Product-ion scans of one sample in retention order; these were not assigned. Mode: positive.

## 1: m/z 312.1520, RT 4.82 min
Major (over 15%)	110.107 112.113 136.077 171.040 230.117 230.146 231.114
Minor (up to 15%)	83.084 100.111 130.049 134.098 139.116 155.076 195.132 212.131 230.163 231.152 254.219

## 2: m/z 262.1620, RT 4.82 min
Major (over 15%)	81.071 114.090 119.089 132.079 132.086 133.073 134.099 135.099 135.105 138.105 162.129 174.127 178.107 180.101 180.145 181.133 182.157 216.175

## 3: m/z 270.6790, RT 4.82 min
Major (over 15%)	83.058 93.071 100.113 107.051 112.112 114.088 114.095 121.102 137.026 154.126 165.140 182.154 190.121 215.068 225.052 225.063
Minor (up to 15%)	95.086 143.123

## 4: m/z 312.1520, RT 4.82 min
Major (over 15%)	112.113 114.094 136.074 136.081 230.119 231.118 231.150 254.145
Minor (up to 15%)	79.059 83.092 100.111 112.121 121.099 145.066 148.121 171.043 212.118 213.094

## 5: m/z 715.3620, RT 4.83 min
Major (over 15%)	715.371
Minor (up to 15%)	123.094 199.072 576.276 583.288 586.421 697.341 698.299 706.933

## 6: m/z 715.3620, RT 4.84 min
Major (over 15%)	715.372
Minor (up to 15%)	228.119 257.156 360.229 400.198 434.751 472.379 494.182 547.739 572.305 577.268 585.387 592.317 597.293 655.213 656.196 697.486 698.378

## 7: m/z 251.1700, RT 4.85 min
Major (over 15%)	55.059 67.055 69.071 81.070 83.089 91.057 93.070 95.085 107.094 121.028 131.084 135.124 145.099 147.123 149.025 151.122 152.141 234.223

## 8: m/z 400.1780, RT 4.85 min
Major (over 15%)	86.061 112.111 114.092 252.129 264.127 320.195 336.183
Minor (up to 15%)	100.110 210.109 224.098 226.116 238.112 253.130 264.138 318.173 319.176 324.166 382.215

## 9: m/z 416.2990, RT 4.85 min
Major (over 15%)	317.224 334.252 335.257
Minor (up to 15%)	112.110 112.117 114.091 123.085 163.131 273.233 282.114 299.219 317.155 318.138 318.229 334.155 354.246 381.202 398.246

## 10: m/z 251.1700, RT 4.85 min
Major (over 15%)	81.068 91.054 93.074 95.086 109.101 121.030 149.026 234.216
Minor (up to 15%)	67.053 67.057 81.074 93.068 107.086 109.107 123.079 174.135 193.048 195.034

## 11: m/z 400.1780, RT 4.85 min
Major (over 15%)	114.092 252.130
Minor (up to 15%)	86.058 86.066 112.114 121.103 224.096 224.110 226.111 238.112 239.124 264.129 300.165 318.139 320.192 336.173 336.191 338.205

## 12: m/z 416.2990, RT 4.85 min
Major (over 15%)	273.232 317.224 334.248 398.256
Minor (up to 15%)	112.114 112.121 114.088 155.114 206.159 208.136 236.055 264.103 299.207 301.673 317.154 317.192 318.229 335.163

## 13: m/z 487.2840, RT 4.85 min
Major (over 15%)	112.113 133.086 160.081 177.094 177.111 207.063 208.140 211.130 242.136 270.064 274.128 304.132 336.238 356.275 444.210 470.278 470.306 470.323

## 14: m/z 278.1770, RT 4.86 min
Major (over 15%)	121.091 122.100 201.047 201.058 232.206 233.212 260.166 260.202
Minor (up to 15%)	97.075 122.094 134.098 148.076 148.108 148.119 162.134 190.161 197.126 197.135

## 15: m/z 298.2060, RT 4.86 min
Major (over 15%)	180.139 198.150
Minor (up to 15%)	83.084 112.112 117.071 135.113 135.122 145.100 152.143 160.114 170.120 171.122 199.152 216.106 216.160 217.096 217.110 217.137

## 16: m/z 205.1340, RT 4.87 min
Major (over 15%)	83.090 91.055 96.077 96.082 103.065 107.070 108.085 123.055 123.093 129.069 131.085 134.081 150.089 188.159
Minor (up to 15%)	117.068 119.086 144.097 164.065

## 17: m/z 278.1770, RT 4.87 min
Major (over 15%)	121.090 122.096 148.111 197.132 201.047 232.207 260.165 260.200
Minor (up to 15%)	120.088 134.096 135.103 148.076 148.122 176.143 190.157 196.135 233.211 261.200

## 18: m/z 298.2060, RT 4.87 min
Major (over 15%)	180.138 180.146 198.149
Minor (up to 15%)	98.023 107.090 121.101 134.095 145.103 152.143 152.152 162.131 181.142 199.148 199.157 216.101 216.162 217.102 217.134

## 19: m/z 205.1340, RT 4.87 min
Major (over 15%)	82.063 96.056 96.081 98.099 103.058 105.072 106.065 115.058 119.084 123.059 123.094 131.087 134.059 146.117 150.090 159.119 191.062 205.136

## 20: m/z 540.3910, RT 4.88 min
Major (over 15%)	114.094 210.149 227.184 228.161 266.212 392.291 396.319 396.335 410.305 413.349 522.404 523.387 524.383
Minor (up to 15%)	112.110 244.205 393.275 505.374 524.402

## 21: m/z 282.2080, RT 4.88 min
Major (over 15%)	100.113 123.119 138.126 166.121 166.129
Minor (up to 15%)	81.069 83.083 83.091 93.069 107.085 121.102 123.081 134.102 200.071 200.106 201.111 265.219 265.234

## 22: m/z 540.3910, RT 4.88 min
Major (over 15%)	114.092 210.151 227.175 284.225 392.304 396.319 397.322 409.317 410.300 413.352 523.386 524.403
Minor (up to 15%)	114.101 228.182 296.237 297.222 396.331 522.402

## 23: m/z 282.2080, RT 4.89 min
Major (over 15%)	100.113 138.125 166.120 166.129
Minor (up to 15%)	79.056 81.072 83.086 93.071 98.096 112.110 121.102 123.113 133.101 138.134 200.107 255.156 264.228 265.230

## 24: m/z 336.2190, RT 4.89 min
Major (over 15%)	123.082 149.024
Minor (up to 15%)	112.108 112.115 121.029 139.076 140.142 150.023 150.033 160.986 160.994 191.076 198.154 207.070 260.057 318.090 318.245 336.218

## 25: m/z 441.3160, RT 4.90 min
Major (over 15%)	100.113 112.113 114.091 128.108 184.173 196.170 210.144 210.154 213.195 228.156 258.219 297.257 311.230 340.258 341.248 424.314
Minor (up to 15%)	228.167 314.286

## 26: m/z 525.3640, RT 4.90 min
Major (over 15%)	112.114 114.091 114.100 210.145 210.155 210.167 227.175 228.158 241.154 268.212 324.755 325.254 340.259 381.307 381.798 388.291 453.338 453.848

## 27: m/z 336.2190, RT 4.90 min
Major (over 15%)	123.083 149.024
Minor (up to 15%)	107.088 112.115 121.027 121.101 139.075 140.146 150.028 191.070 198.152 207.066 254.107 254.178 255.170 260.054 318.097 318.250

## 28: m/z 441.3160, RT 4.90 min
Major (over 15%)	100.114 112.110 114.091 184.168 196.174 210.151 213.192 228.160 297.256 311.230 340.263 341.247
Minor (up to 15%)	112.117 128.108 196.166 293.229 311.246 314.277

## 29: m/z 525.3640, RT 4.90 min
Major (over 15%)	112.110 114.090 114.098 210.153 212.170 244.204 268.214 324.758 331.749 333.273 340.255 340.270 381.310 388.796 396.795 439.369 453.341 453.845

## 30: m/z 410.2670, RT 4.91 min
Major (over 15%)	100.111 112.114 114.088 114.095 166.124 182.154 210.149 227.177 228.161 265.223 266.210 392.268 393.275
Minor (up to 15%)	100.118 111.046 151.084 211.151 353.190

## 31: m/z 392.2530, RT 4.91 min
Major (over 15%)	100.115 112.114 114.094 153.095 182.158 210.153 239.121 249.111 264.187 277.198 293.224 310.169 331.245 333.280 335.123 374.201 375.180 392.251

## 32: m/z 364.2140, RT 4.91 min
Major (over 15%)	83.087 111.048 112.111 112.118 114.057 125.066 131.052 135.081 165.142 192.173 233.127 249.056 282.169 283.163 307.151 346.229 346.248 347.183

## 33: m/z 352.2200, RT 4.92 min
Major (over 15%)	112.113 123.081 290.263 334.246 352.225
Minor (up to 15%)	113.116 123.088 125.094 139.074 150.066 163.111 179.109 211.121 217.125 228.138 228.149 271.173 334.230

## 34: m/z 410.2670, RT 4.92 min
Major (over 15%)	112.111 112.119 114.093 133.102 166.123 182.160 210.147 210.159 227.175 228.164 265.225 265.238 266.211 266.223 392.286 393.274
Minor (up to 15%)	114.086 209.162

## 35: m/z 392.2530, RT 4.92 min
Major (over 15%)	100.112 112.112 114.090 119.088 177.100 182.165 204.155 219.154 246.060 266.218 273.091 276.164 292.157 310.203 374.190 374.227 375.268 392.248

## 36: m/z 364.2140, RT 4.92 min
Major (over 15%)	85.029 112.108 112.116 114.088 114.097 123.081 203.152 206.118 224.173 230.126 237.104 246.149 264.106 265.155 277.142 307.149 346.186 346.252

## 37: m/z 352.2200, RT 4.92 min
Major (over 15%)	107.097 112.112 123.080 139.075 156.138 175.111 199.114 228.140 270.115 334.234
Minor (up to 15%)	113.061 114.096 135.085 182.166 193.125 244.153 293.271 334.246

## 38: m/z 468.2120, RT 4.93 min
Major (over 15%)	104.107 114.091 184.074
Minor (up to 15%)	112.114 209.172 210.151 212.179 227.174 227.188 228.161 268.215 268.714 324.749 324.763 337.222 341.244 435.328 450.234

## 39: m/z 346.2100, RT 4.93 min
Major (over 15%)	246.151 264.161 265.160
Minor (up to 15%)	114.091 116.072 121.043 148.076 177.144 191.029 206.157 218.155 229.142 247.151 247.163 305.138 305.221 328.224 329.228

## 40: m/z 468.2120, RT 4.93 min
Major (over 15%)	104.107 114.091 184.074 210.152 268.209 324.758
Minor (up to 15%)	112.113 227.174 228.157 228.167 268.224 268.715 276.730 322.249 323.240 341.248 396.802 435.334

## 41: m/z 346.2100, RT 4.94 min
Major (over 15%)	246.149 246.159 264.160 265.163
Minor (up to 15%)	100.078 114.094 121.042 148.077 165.067 176.144 205.135 246.186 247.155 265.149 265.181 316.168

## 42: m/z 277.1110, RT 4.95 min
Major (over 15%)	95.058 95.065 97.033 105.035 134.098 177.138 177.148 192.176 195.150 219.105 260.205
Minor (up to 15%)	79.057 110.100 114.067 135.099 138.058 179.117 232.207

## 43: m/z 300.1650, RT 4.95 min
Major (over 15%)	118.066 144.081 218.117
Minor (up to 15%)	144.087 219.121

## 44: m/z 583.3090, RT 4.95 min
Major (over 15%)	112.113 165.069 184.102 240.137 255.171 270.185 301.205 334.155 421.110 421.134 427.279 450.251 504.747 565.269 565.344 566.269 566.343 566.416

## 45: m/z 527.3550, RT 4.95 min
Major (over 15%)	100.113 112.111 114.091 114.099 196.173 210.149 214.010 266.212 309.212 309.225 326.246 327.230 341.248 344.259 396.318 410.300 509.365 510.370

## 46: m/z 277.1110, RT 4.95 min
Major (over 15%)	95.060 105.037 114.069 177.138 177.146 196.151 201.049 219.102 232.207 260.202
Minor (up to 15%)	93.072 114.076 134.098 148.112 177.036 195.149 196.141 260.168

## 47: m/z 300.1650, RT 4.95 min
Major (over 15%)	144.081 218.117
Minor (up to 15%)	118.065 118.071 219.122

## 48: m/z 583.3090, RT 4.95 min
Major (over 15%)	121.073 142.087 333.281 336.192 358.232 361.063 421.113 421.131 422.198 440.181 498.268 505.839 540.244 565.260 566.306 566.344 566.443 574.904

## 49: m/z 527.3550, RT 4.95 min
Major (over 15%)	112.114 114.094 210.153 228.173 266.216 283.244 309.217 327.232 344.256 379.262 396.330 397.296 400.315 491.364 509.353 509.378 510.365 527.354

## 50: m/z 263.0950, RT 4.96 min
Major (over 15%)	148.077 218.190 246.150 246.186
Minor (up to 15%)	100.116 122.095 130.070 149.077 149.084 162.088 163.093 163.126 176.138 179.093 204.143 204.178 208.132 218.154

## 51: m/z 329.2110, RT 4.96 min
Major (over 15%)	114.091 135.080 228.160 248.165
Minor (up to 15%)	102.090 107.050 113.114 115.095 132.106 135.089 188.107 227.176 228.173 230.121 247.144 248.135 267.148 329.209

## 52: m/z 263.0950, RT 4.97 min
Major (over 15%)	148.077 176.145 181.140 218.153 218.193 246.151
Minor (up to 15%)	105.065 120.080 143.089 146.100 147.109 149.084 149.092 162.133 186.133 190.127 204.175 246.189

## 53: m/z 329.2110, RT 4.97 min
Major (over 15%)	114.093 135.081 228.161 248.128 248.164 267.141
Minor (up to 15%)	93.070 102.088 102.098 107.049 132.099 202.120 203.116 210.113 230.121 247.149 247.195 248.137

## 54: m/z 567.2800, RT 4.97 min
Major (over 15%)	177.100 184.080 210.172 228.161 286.188 341.409 383.252 406.218 439.820 451.195 455.806 468.216 474.743 517.367 522.242 550.356 556.403

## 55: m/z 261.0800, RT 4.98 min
Major (over 15%)	91.053 93.067 111.063 120.082 122.068 134.059 134.096 136.076 137.074 138.108 145.103 147.082 148.995 152.114 173.102 179.112 189.115 233.111

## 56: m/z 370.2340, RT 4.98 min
Major (over 15%)	87.043 100.113 101.062 112.112 112.119 113.115 114.091 121.029 123.085 135.081 142.123 210.145 228.156 236.164 255.086 288.135 288.158 370.229

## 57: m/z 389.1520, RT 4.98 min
Major (over 15%)	112.107 112.113 114.093 289.130 303.144 307.165
Minor (up to 15%)	100.114 268.728 277.189 289.154 289.197 290.181 291.139 307.205 308.162 313.160 329.176 372.259

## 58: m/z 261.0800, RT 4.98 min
Major (over 15%)	79.055 81.076 83.083 119.042 120.053 131.084 133.065 134.061 136.076 152.044 161.119 179.079 187.100 203.129 211.113 233.128 239.177 244.172

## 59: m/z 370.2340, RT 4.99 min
Major (over 15%)	83.089 87.044 100.114 112.113 114.092 125.100 210.150 230.122 236.159 255.077 270.148 288.136 288.166 289.159 289.176 343.321 353.212 370.238

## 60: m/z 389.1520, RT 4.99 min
Major (over 15%)	100.114 112.114 114.090 182.152 222.114 289.130 290.177 303.142 307.163 308.160 313.162 331.170 347.172 371.234 372.213
Minor (up to 15%)	181.095 193.101 308.190

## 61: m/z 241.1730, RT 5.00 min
Major (over 15%)	58.067 79.054 81.072 91.054 98.103 102.063 111.082 123.085 123.116 140.151 157.064 165.074 169.104 183.103
Minor (up to 15%)	107.053 119.087 123.126 198.076

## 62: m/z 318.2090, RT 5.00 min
Major (over 15%)	96.077 96.083 114.090 123.080 138.092 149.093 160.113 178.118 178.158 178.167 180.107 220.174 236.168 237.166 260.203 261.113 261.202 262.180

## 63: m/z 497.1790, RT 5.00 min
Major (over 15%)	112.112 349.183 350.187
Minor (up to 15%)	109.067 114.089 170.071 177.107 210.147 220.108 227.181 268.209 318.164 340.161 406.230 425.772 479.283 479.313 480.306

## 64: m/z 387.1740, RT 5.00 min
Major (over 15%)	135.081 344.193
Minor (up to 15%)	107.048 112.111 112.119 114.087 114.095 136.088 267.140 288.128 288.163 306.175 327.169 327.188 344.208 370.174 370.189 371.189

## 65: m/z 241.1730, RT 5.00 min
Major (over 15%)	58.069 81.071 84.082 91.053 96.095 123.119
Minor (up to 15%)	79.054 95.087 154.075 159.072 159.104 160.097 165.012 183.118 196.096 198.131 224.099 226.166

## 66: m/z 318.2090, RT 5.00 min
Major (over 15%)	96.080 114.089 121.101 123.080 141.095 160.108 160.118 178.124 178.156 178.164 180.109 219.159 236.161 236.176 237.165 260.202 261.111 262.180

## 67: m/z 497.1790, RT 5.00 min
Major (over 15%)	112.113 114.090 170.119 210.153 227.184 349.186 479.276
Minor (up to 15%)	97.065 186.158 231.157 261.174 268.217 270.155 350.191 360.780 370.211 479.316 479.356

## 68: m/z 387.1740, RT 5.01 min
Major (over 15%)	135.081 344.199
Minor (up to 15%)	107.049 112.111 112.117 114.093 136.085 142.061 267.141 288.158 302.178 305.196 306.173 327.173 370.168 370.184 371.175 371.191

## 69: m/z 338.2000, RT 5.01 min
Major (over 15%)	112.113 123.081 280.162 338.202
Minor (up to 15%)	100.116 114.091 114.098 124.089 132.058 135.082 141.091 155.111 156.143 220.165 241.161 256.135 320.222 321.171

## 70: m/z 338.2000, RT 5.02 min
Major (over 15%)	112.113 114.095 123.081 280.160 281.140 320.221
Minor (up to 15%)	109.104 124.083 137.064 238.163 238.176 256.131 257.127 262.149 266.202 279.156 321.162 338.197

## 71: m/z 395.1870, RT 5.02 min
Major (over 15%)	112.112 251.125 307.183 307.198 314.113
Minor (up to 15%)	89.060 114.096 133.086 135.084 196.142 213.199 235.127 275.113 377.192 377.234 377.270 377.294 378.235

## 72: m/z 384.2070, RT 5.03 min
Major (over 15%)	73.029 89.060 112.114 114.093 172.135 254.214 302.134 384.209
Minor (up to 15%)	100.113 111.048 114.088 133.084 209.170 292.226 302.179 348.279 366.211 366.271

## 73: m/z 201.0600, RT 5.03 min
Major (over 15%)	115.057 117.072 127.053 128.061 129.069 131.051 144.056 145.066 145.102 157.064 158.073 159.079 160.053 165.071 168.059 173.059 185.061 186.072

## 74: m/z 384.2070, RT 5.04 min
Major (over 15%)	73.028 87.045 89.060 102.067 112.110 112.115 114.091 114.099 124.083 133.080 133.086 254.213 292.230 302.134 302.150 303.179 366.257 384.203

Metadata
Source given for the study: cover crops
Preparation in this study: Root exudates analyzed by UPLC coupled to Xevo G2-XS Q-TOF mass spectrometer in fast DDA mode.
Material: root exudate
Project: CoverCrop RootExudates LCMS/MS DDA
